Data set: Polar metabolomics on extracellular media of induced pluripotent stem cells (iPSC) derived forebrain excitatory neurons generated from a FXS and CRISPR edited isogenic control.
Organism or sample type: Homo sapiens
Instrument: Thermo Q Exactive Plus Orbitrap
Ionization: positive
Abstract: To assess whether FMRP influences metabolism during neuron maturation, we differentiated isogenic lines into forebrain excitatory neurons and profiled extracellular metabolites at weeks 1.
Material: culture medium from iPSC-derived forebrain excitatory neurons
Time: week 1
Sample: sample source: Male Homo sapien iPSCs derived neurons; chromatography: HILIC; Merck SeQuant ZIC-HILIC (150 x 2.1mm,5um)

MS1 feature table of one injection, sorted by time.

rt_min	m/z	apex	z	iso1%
13.39	131.082	2.4e4	-	-
13.44	188.130	2.7e4	-	-
13.44	326.280	1.9e4	-	-
13.47	75.101	4.7e5	-	-
13.49	175.144	3.6e4	-	-
13.49	105.954	3.3e4	-	-
13.49	74.103	2.3e4	-	-
13.49	97.085	2.2e4	-	-
13.49	227.102	2.1e4	-	-
13.51	283.165	3.1e4	-	-
13.54	102.128	1.8e5	-	-
13.54	131.129	4.6e4	-	-
13.54	71.069	2.9e4	-	-
13.54	263.146	2.4e4	-	-
13.54	209.075	1.7e4	-	-
13.56	145.986	8.9e4	-	-
13.56	229.166	6.2e4	-	-
13.56	87.045	2.2e4	-	-
13.56	159.100	2.1e4	-	-
13.56	198.124	1.8e4	-	-
13.59	291.069	2.8e4	-	-
13.61	286.238	2.7e4	-	-
13.61	106.051	2.0e4	-	-
13.63	118.092	3.4e4	-	-
13.66	104.071	3.6e5	-	-
13.66	217.950	6.8e4	-	-
13.66	171.138	4.0e4	-	-
13.66	110.097	2.7e4	-	-
13.66	198.906	2.3e4	-	-
13.66	154.098	2.1e4	-	-
13.68	121.076	2.5e4	-	-
13.68	194.940	2.2e4	-	-
13.68	265.139	2.0e4	-	-
13.71	130.098	2.4e5	-	-
13.71	103.087	3.1e4	-	-
13.71	165.102	3.0e4	-	-
13.71	137.107	2.6e4	-	-
13.71	106.052	2.4e4	-	-
13.71	149.082	2.3e4	-	-
13.71	81.070	2.3e4	-	-
13.73	113.091	4.1e4	-	-
13.76	118.082	6.5e4	-	-
13.76	118.069	2.0e4	-	-
13.78	196.133	1.8e4	-	-
13.80	239.932	3.6e4	-	-
13.80	83.050	2.2e4	-	-
13.80	242.175	2.2e4	-	-
13.83	137.082	2.8e4	-	-
13.83	140.071	2.6e4	-	-
13.83	296.926	2.4e4	-	-
13.83	124.004	1.9e4	-	-
13.85	156.150	2.9e4	-	-
13.85	130.933	2.2e4	-	-
13.88	189.123	2.9e4	-	-
13.88	261.946	2.7e4	-	-
13.90	136.062	5.2e5	-	-
13.90	212.033	3.1e4	-	-
13.90	274.057	2.8e4	-	-
13.90	220.040	2.3e4	-	-
13.90	297.960	2.2e4	-	-
13.90	209.165	2.0e4	-	-
13.93	212.105	4.3e4	-	-
13.93	234.149	1.9e4	-	-
13.95	186.912	3.4e4	-	-
13.95	160.116	2.3e4	-	-
13.95	212.164	2.0e4	-	-
13.95	126.128	1.9e4	-	-
13.97	154.097	2.6e4	-	-
13.97	165.071	1.9e4	-	-
13.97	290.269	1.7e4	-	-
14.00	291.068	3.0e4	-	-
14.00	316.188	1.9e4	-	-
14.02	95.061	4.1e5	-	-
14.02	168.946	3.0e4	-	-
14.02	200.201	2.2e4	-	-
14.02	162.076	2.1e4	-	-
14.05	237.196	3.4e4	-	-
14.05	211.200	3.2e4	-	-
14.05	229.236	2.1e4	-	-
14.05	106.053	1.7e4	-	-
14.07	212.087	4.1e4	-	-
14.07	220.925	3.3e4	-	-
14.07	116.127	1.9e4	-	-
14.07	264.196	1.9e4	-	-
14.12	96.081	2.4e5	-	-
14.12	147.065	2.4e4	-	-
14.12	227.102	2.1e4	-	-
14.12	187.144	2.0e4	-	-
14.14	223.955	4.1e4	-	-
14.17	222.920	3.3e4	-	-
14.17	286.237	2.9e4	-	-
14.17	183.102	2.2e4	-	-
14.17	209.165	1.8e4	-	-
14.17	171.157	1.6e4	-	-
14.19	134.071	2.8e4	-	-
14.19	195.138	2.5e4	-	-
14.19	167.107	2.4e4	-	-
14.19	107.049	2.2e4	-	-
14.19	147.076	2.1e4	-	-
14.19	123.081	2.0e4	-	-
14.22	95.061	4.3e5	-	-
14.22	140.069	2.6e4	-	-
14.22	275.175	1.9e4	-	-
14.22	118.074	1.8e4	-	-
14.24	118.082	6.2e4	-	-
14.24	188.107	2.1e4	-	-
14.26	128.101	2.5e4	-	-
14.26	197.017	2.0e4	-	-
14.26	163.098	1.9e4	-	-
14.29	252.144	2.9e4	-	-
14.29	290.034	2.7e4	-	-
14.29	190.134	2.6e4	-	-
14.29	155.107	2.1e4	-	-
14.29	147.055	2.1e4	-	-
14.29	136.112	1.8e4	-	-
14.31	128.144	3.1e4	-	-
14.31	194.940	2.8e4	-	-
14.31	186.149	2.6e4	-	-
14.31	365.105	2.3e4	-	-
14.34	127.098	3.0e5	-	-
14.34	212.986	2.6e4	-	-
14.34	242.914	2.5e4	-	-
14.34	184.133	2.5e4	-	-
14.34	143.011	2.4e4	-	-
14.34	110.097	2.3e4	-	-
14.34	297.960	2.1e4	-	-
14.36	212.164	2.2e4	-	-
14.36	118.069	2.0e4	-	-
14.36	167.081	1.7e4	-	-
14.39	112.087	5.0e5	-	-
14.39	160.097	3.0e4	-	-
14.39	160.116	2.9e4	-	-
14.39	213.215	2.6e4	-	-
14.39	125.986	2.5e4	-	-
14.41	120.091	5.0e4	-	-
14.41	304.937	2.3e4	-	-
14.41	126.128	2.1e4	-	-
14.41	142.097	2.0e4	-	-
14.41	198.007	1.9e4	-	-
14.41	220.170	1.8e4	-	-
14.43	242.175	2.9e4	-	-
14.43	115.050	2.8e4	-	-
14.43	97.085	2.7e4	-	-
14.43	153.091	2.7e4	-	-
14.43	94.046	2.4e4	-	-
14.43	199.041	2.1e4	-	-
14.43	89.073	2.0e4	-	-
14.43	170.093	1.7e4	-	-
14.46	286.237	3.3e4	-	-
14.46	156.150	3.3e4	-	-
14.46	200.165	2.2e4	-	-
14.46	166.975	1.9e4	-	-
14.46	195.113	1.8e4	-	-
14.48	87.045	2.2e4	-	-
14.51	131.086	5.2e5	-	-
14.51	84.056	2.8e4	-	-
14.51	215.094	2.7e4	-	-
14.51	187.108	2.4e4	-	-
14.51	200.201	2.4e4	-	-
14.51	185.128	2.1e4	-	-
14.51	251.070	2.1e4	-	-
14.53	100.112	4.7e5	-	-
14.53	95.061	4.4e5	-	-
14.53	212.105	4.1e4	-	-
14.53	103.055	3.3e4	-	-
14.53	170.081	3.2e4	-	-
14.53	183.169	2.2e4	-	-
14.53	162.907	2.1e4	-	-
14.53	263.146	2.0e4	-	-
14.53	164.115	2.0e4	-	-
14.55	83.050	2.8e4	-	-
14.55	227.102	2.7e4	-	-
14.58	172.146	2.7e4	-	-
14.58	146.092	2.6e4	-	-
14.58	182.118	2.1e4	-	-
14.58	238.943	2.1e4	-	-
14.60	118.082	7.3e4	-	-
14.60	212.084	4.9e4	-	-
14.60	300.645	3.4e4	-	-
14.60	160.133	2.7e4	-	-
14.60	77.071	2.3e4	-	-
14.60	113.060	2.3e4	-	-
14.60	118.069	2.1e4	-	-
14.60	326.280	1.9e4	-	-
14.63	104.071	3.3e5	-	-
14.63	116.127	2.7e4	-	-
14.63	184.133	2.3e4	-	-
14.63	175.131	2.2e4	-	-
14.65	234.149	2.6e4	-	-
14.65	116.962	2.1e4	-	-
14.68	124.041	1.4e5	-	-
14.68	182.085	3.6e4	-	-
14.68	181.122	2.4e4	-	-
14.68	229.166	2.3e4	-	-
14.68	220.169	2.0e4	-	-
14.70	112.087	3.7e5	-	-
14.70	140.068	2.9e4	-	-
14.70	213.123	2.6e4	-	-
14.70	129.074	2.2e4	-	-
14.70	148.087	2.1e4	-	-
14.70	106.052	2.1e4	-	-
14.70	146.137	1.9e4	-	-
14.70	103.956	1.8e4	-	-
14.70	119.093	1.5e4	-	-
14.72	232.169	3.1e4	-	-
14.72	196.170	2.1e4	-	-
14.72	203.107	1.7e4	-	-
14.75	123.092	2.9e4	-	-
14.75	164.120	2.4e4	-	-
14.75	103.131	1.8e4	-	-
14.77	168.102	3.1e4	-	-
14.77	170.093	2.2e4	-	-
14.77	251.070	2.0e4	-	-
14.77	167.093	2.0e4	-	-
14.77	84.064	1.6e4	-	-
14.80	145.108	3.8e4	-	-
14.80	219.989	3.1e4	-	-
14.80	154.098	3.0e4	-	-
14.80	74.117	2.3e4	-	-
14.80	84.056	2.0e4	-	-
14.80	173.992	1.9e4	-	-
14.80	98.985	1.9e4	-	-
14.80	133.086	1.8e4	-	-
14.80	326.280	1.8e4	-	-
14.82	222.920	2.4e4	-	-
14.82	265.112	1.6e4	-	-
14.84	115.054	2.3e4	-	-
14.84	223.119	2.1e4	-	-
14.89	104.071	3.2e5	-	-
14.89	118.069	2.6e4	-	-
14.92	88.079	3.4e4	-	-
14.92	97.065	3.0e4	-	-
14.92	212.033	3.0e4	-	-
14.92	120.056	2.1e4	-	-
14.92	251.200	1.5e4	-	-
14.94	140.971	2.8e4	-	-
14.94	153.091	2.3e4	-	-
14.97	131.086	5.0e5	-	-
14.97	285.200	2.5e4	-	-
14.97	183.102	2.4e4	-	-
14.99	74.103	3.0e4	-	-
14.99	107.049	2.7e4	-	-
14.99	186.912	2.4e4	-	-
14.99	146.092	2.1e4	-	-
14.99	139.075	2.0e4	-	-
14.99	106.052	1.8e4	-	-
15.01	135.076	2.6e4	-	-
15.01	115.054	2.5e4	-	-
15.01	263.146	2.5e4	-	-
15.01	164.115	1.8e4	-	-
15.04	304.937	2.3e4	-	-
15.04	181.122	2.2e4	-	-
15.04	374.903	2.1e4	-	-
15.04	198.124	1.9e4	-	-
15.04	162.091	1.7e4	-	-
15.04	126.128	1.6e4	-	-
15.06	212.084	4.1e4	-	-
15.06	118.092	3.4e4	-	-
15.06	143.011	2.4e4	-	-
15.06	200.164	2.2e4	-	-
15.06	116.127	2.2e4	-	-
15.06	219.983	1.9e4	-	-
15.06	97.084	1.8e4	-	-
15.09	158.137	2.2e4	-	-
15.09	79.022	2.0e4	-	-
15.11	104.071	3.1e5	-	-
15.11	300.645	2.2e4	-	-
15.11	113.035	1.9e4	-	-
15.11	326.280	1.9e4	-	-
15.11	209.154	1.8e4	-	-
15.14	95.061	4.2e5	-	-
15.14	149.082	2.6e4	-	-
15.14	274.057	2.4e4	-	-
15.14	242.879	1.9e4	-	-
15.14	328.223	1.9e4	-	-
15.16	141.051	2.3e5	-	-
15.16	111.056	2.0e5	1	9
15.16	77.071	2.6e4	-	-
15.16	252.159	1.8e4	-	-
15.18	118.082	7.5e4	-	-
15.18	291.640	3.0e4	-	-
15.18	373.322	2.9e4	-	-
15.18	170.925	2.8e4	-	-
15.18	200.201	2.1e4	-	-
15.18	173.992	2.1e4	-	-
15.21	176.107	1.9e4	-	-
15.21	190.134	1.9e4	-	-
15.21	154.097	1.8e4	-	-
15.21	181.097	1.8e4	-	-
15.23	238.180	3.0e4	-	-
15.23	185.128	2.1e4	-	-
15.23	163.098	1.8e4	-	-
15.26	104.071	3.0e5	-	-
15.26	124.004	1.6e4	-	-
15.28	162.091	2.6e4	-	-
15.28	260.925	2.0e4	-	-
15.28	198.906	1.9e4	-	-
15.28	209.165	1.7e4	-	-
15.30	212.087	3.7e4	-	-
15.30	85.051	2.5e4	-	-
15.30	97.065	2.2e4	-	-
15.30	275.175	2.2e4	-	-
15.30	186.912	1.9e4	-	-
15.33	108.081	2.9e4	-	-
15.33	222.920	2.2e4	-	-
15.33	84.056	2.0e4	-	-
15.33	133.086	1.9e4	-	-
15.33	199.185	1.7e4	-	-
15.35	186.149	2.7e4	-	-
15.35	88.079	2.6e4	-	-
15.35	194.154	2.4e4	-	-
15.35	238.943	2.0e4	-	-
15.35	119.093	1.7e4	-	-
15.38	74.090	3.0e4	-	-
15.38	117.960	2.4e4	-	-
15.38	148.087	2.4e4	-	-
15.38	140.986	2.2e4	-	-
15.38	219.989	2.1e4	-	-
15.40	212.084	4.7e4	-	-
15.40	195.138	2.9e4	-	-
15.40	282.933	2.4e4	-	-
15.40	134.071	2.3e4	-	-
15.40	290.269	2.0e4	-	-
15.43	143.011	2.5e4	-	-
15.43	238.144	2.4e4	-	-
15.43	76.104	1.9e4	-	-
15.45	220.925	1.9e4	-	-
15.47	197.017	2.8e4	-	-
15.47	140.071	2.4e4	-	-
15.47	125.986	2.1e4	-	-
15.47	200.165	1.9e4	-	-
15.50	203.184	2.6e4	-	-
15.50	165.071	2.0e4	-	-
15.50	126.103	1.9e4	-	-
15.50	203.107	1.9e4	-	-
15.50	104.037	1.9e4	-	-
15.50	227.200	1.8e4	-	-
15.50	213.148	1.7e4	-	-
15.50	167.093	1.7e4	-	-
15.52	118.082	7.1e4	-	-
15.52	238.943	2.5e4	-	-
15.52	219.983	2.0e4	-	-
15.52	290.034	1.9e4	-	-
15.52	123.117	1.8e4	-	-
15.55	89.108	2.0e5	-	-
15.55	124.041	1.3e5	-	-
15.55	137.107	2.3e4	-	-
15.55	190.134	1.9e4	-	-
15.55	128.956	1.8e4	-	-
15.57	159.100	2.8e4	-	-
15.57	116.962	2.4e4	-	-
15.57	192.175	1.7e4	-	-
15.57	251.070	1.6e4	-	-
15.57	97.085	1.6e4	-	-
15.60	212.106	4.1e4	-	-
15.60	285.200	2.7e4	-	-
15.60	211.200	2.5e4	-	-
15.60	135.077	2.5e4	-	-
15.60	188.092	2.0e4	-	-
15.60	179.118	1.7e4	-	-
15.60	209.154	1.6e4	-	-
15.62	171.157	2.0e4	-	-
15.64	181.097	2.5e4	-	-
15.64	274.057	2.3e4	-	-
15.64	130.933	2.2e4	-	-
15.64	251.200	2.2e4	-	-
15.64	129.074	2.1e4	-	-
15.64	162.076	2.0e4	-	-
15.67	103.055	2.7e4	-	-
15.67	187.108	2.2e4	-	-
15.67	113.035	1.9e4	-	-
15.67	119.093	1.7e4	-	-
15.69	174.112	2.7e4	-	-
15.69	154.053	2.1e4	-	-
15.69	177.127	2.1e4	-	-
15.69	165.071	2.1e4	-	-
15.72	200.201	2.3e4	-	-
15.72	206.190	1.7e4	-	-
15.72	199.185	1.5e4	-	-
15.74	222.966	3.2e4	-	-
15.74	162.907	2.8e4	-	-
15.74	146.154	2.2e4	-	-
15.74	221.932	2.0e4	-	-
15.74	153.066	1.7e4	-	-
15.74	172.156	1.6e4	-	-
15.76	118.075	3.0e4	-	-
15.76	140.986	2.3e4	-	-
15.76	238.144	1.9e4	-	-
15.76	182.009	1.8e4	-	-
15.76	182.081	1.7e4	-	-
15.79	104.071	3.3e5	-	-
15.79	200.165	2.6e4	-	-
15.79	156.150	2.4e4	-	-
15.79	146.137	2.3e4	-	-
15.79	260.925	2.2e4	-	-
15.81	137.082	2.9e4	-	-
15.81	134.081	2.6e4	-	-
15.81	211.144	1.5e4	-	-
15.84	134.071	2.8e4	-	-
15.84	147.055	2.1e4	-	-
